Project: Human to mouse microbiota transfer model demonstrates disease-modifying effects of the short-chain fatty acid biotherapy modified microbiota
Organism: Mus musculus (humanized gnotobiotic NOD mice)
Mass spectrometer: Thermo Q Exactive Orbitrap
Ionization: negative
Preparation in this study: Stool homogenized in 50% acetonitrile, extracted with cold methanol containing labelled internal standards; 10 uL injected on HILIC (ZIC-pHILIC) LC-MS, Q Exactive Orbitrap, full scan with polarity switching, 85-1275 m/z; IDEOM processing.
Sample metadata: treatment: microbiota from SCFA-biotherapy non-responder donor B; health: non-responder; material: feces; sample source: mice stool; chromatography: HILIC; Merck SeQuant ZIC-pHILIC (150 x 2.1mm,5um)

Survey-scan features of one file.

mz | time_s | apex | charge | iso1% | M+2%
221.0822 | 360 | 3.2e5 | - | - | -
179.0713 | 360 | 3.2e5 | - | - | -
203.1286 | 361 | 1.3e6 | - | - | -
225.0766 | 361 | 1.0e6 | - | - | -
222.0769 | 361 | 7.3e5 | - | - | -
297.0612 | 361 | 6.8e5 | - | - | -
312.1081 | 361 | 6.7e5 | - | - | -
116.9070 | 361 | 6.5e5 | - | - | -
441.2118 | 361 | 5.8e5 | - | - | -
288.0870 | 361 | 5.1e5 | - | - | -
329.0861 | 361 | 4.9e5 | - | - | -
314.1241 | 361 | 4.8e5 | - | - | -
277.1216 | 361 | 4.1e5 | - | - | -
423.1739 | 361 | 3.9e5 | - | - | -
371.0969 | 361 | 3.9e5 | - | - | -
310.1287 | 361 | 3.6e5 | - | - | -
206.0457 | 361 | 3.4e5 | - | - | -
475.1234 | 361 | 3.4e5 | - | - | -
235.1082 | 361 | 3.1e5 | - | - | -
138.0195 | 361 | 3.0e5 | - | - | -
343.2122 | 362 | 2.5e6 | 1 | 19 | -
179.0346 | 362 | 2.3e6 | - | - | -
303.0900 | 362 | 2.3e6 | - | - | -
250.0718 | 362 | 2.3e6 | 1 | 12 | -
250.1572 | 362 | 2.0e6 | 2 | 36 | -
289.1112 | 362 | 1.7e6 | - | - | -
409.2851 | 362 | 1.7e6 | - | - | -
224.0925 | 362 | 1.7e6 | - | - | -
311.0770 | 362 | 1.6e6 | - | - | -
405.0491 | 362 | 1.6e6 | - | - | -
341.0873 | 362 | 1.5e6 | - | - | -
349.1393 | 362 | 1.4e6 | - | - | -
115.0762 | 362 | 1.2e6 | - | - | -
256.1179 | 362 | 1.2e6 | - | - | -
235.0612 | 362 | 1.2e6 | - | - | -
240.0872 | 362 | 1.2e6 | - | - | -
268.0818 | 362 | 1.1e6 | - | - | -
273.1705 | 362 | 9.5e5 | - | - | -
379.2114 | 362 | 9.0e5 | - | - | -
345.2277 | 362 | 8.8e5 | - | - | -
322.1272 | 362 | 8.3e5 | - | - | -
256.0817 | 362 | 8.3e5 | - | - | -
327.1059 | 362 | 7.9e5 | - | - | -
118.9039 | 362 | 6.6e5 | - | - | -
394.1132 | 362 | 6.4e5 | - | - | -
149.0605 | 362 | 6.2e5 | - | - | -
289.0928 | 362 | 5.5e5 | - | - | -
247.0822 | 362 | 5.2e5 | - | - | -
305.1242 | 362 | 4.5e5 | - | - | -
191.0565 | 362 | 4.4e5 | - | - | -
216.0332 | 362 | 4.4e5 | - | - | -
152.0351 | 362 | 4.3e5 | - | - | -
271.1184 | 362 | 4.3e5 | - | - | -
164.0351 | 362 | 4.0e5 | - | - | -
141.0556 | 362 | 3.9e5 | - | - | -
162.8938 | 362 | 3.9e5 | - | - | -
185.0816 | 362 | 3.7e5 | - | - | -
206.0820 | 362 | 3.7e5 | - | - | -
390.1192 | 362 | 3.6e5 | - | - | -
278.0668 | 362 | 3.6e5 | - | - | -
257.1030 | 362 | 3.6e5 | - | - | -
443.2275 | 362 | 3.5e5 | - | - | -
213.0874 | 362 | 3.2e5 | - | - | -
160.8968 | 362 | 3.2e5 | - | - | -
393.2630 | 362 | 3.1e5 | - | - | -
317.0868 | 362 | 3.1e5 | - | - | -
467.3366 | 362 | 3.1e5 | - | - | -
203.0559 | 363 | 2.1e6 | - | - | -
242.1065 | 363 | 2.0e6 | 2 | 40 | -
267.0508 | 363 | 1.9e6 | - | - | -
256.0647 | 363 | 1.9e6 | - | - | -
254.1028 | 363 | 1.7e6 | - | - | -
241.0715 | 363 | 1.6e6 | - | - | -
189.0765 | 363 | 1.4e6 | - | - | -
114.0558 | 363 | 1.3e6 | - | - | -
367.1026 | 363 | 1.3e6 | - | - | -
223.0609 | 363 | 1.3e6 | - | - | -
283.0814 | 363 | 1.1e6 | - | - | -
259.0822 | 363 | 1.1e6 | - | - | -
225.1131 | 363 | 1.1e6 | - | - | -
213.0766 | 363 | 1.0e6 | - | - | -
262.0718 | 363 | 8.6e5 | - | - | -
193.0171 | 363 | 8.1e5 | - | - | -
183.0660 | 363 | 8.1e5 | - | - | -
265.0716 | 363 | 7.9e5 | - | - | -
208.0612 | 363 | 7.8e5 | - | - | -
201.1131 | 363 | 7.0e5 | - | - | -
280.0820 | 363 | 6.9e5 | - | - | -
201.0765 | 363 | 6.5e5 | - | - | -
225.0403 | 363 | 6.4e5 | - | - | -
299.0759 | 363 | 6.4e5 | - | - | -
236.0922 | 363 | 5.7e5 | - | - | -
286.0926 | 363 | 5.7e5 | - | - | -
266.0665 | 363 | 5.7e5 | - | - | -
305.0867 | 363 | 5.6e5 | - | - | -
298.0926 | 363 | 5.5e5 | - | - | -
420.1289 | 363 | 5.1e5 | - | - | -
392.1348 | 363 | 4.7e5 | - | - | -
352.1392 | 363 | 4.7e5 | - | - | -
491.2873 | 363 | 4.6e5 | - | - | -
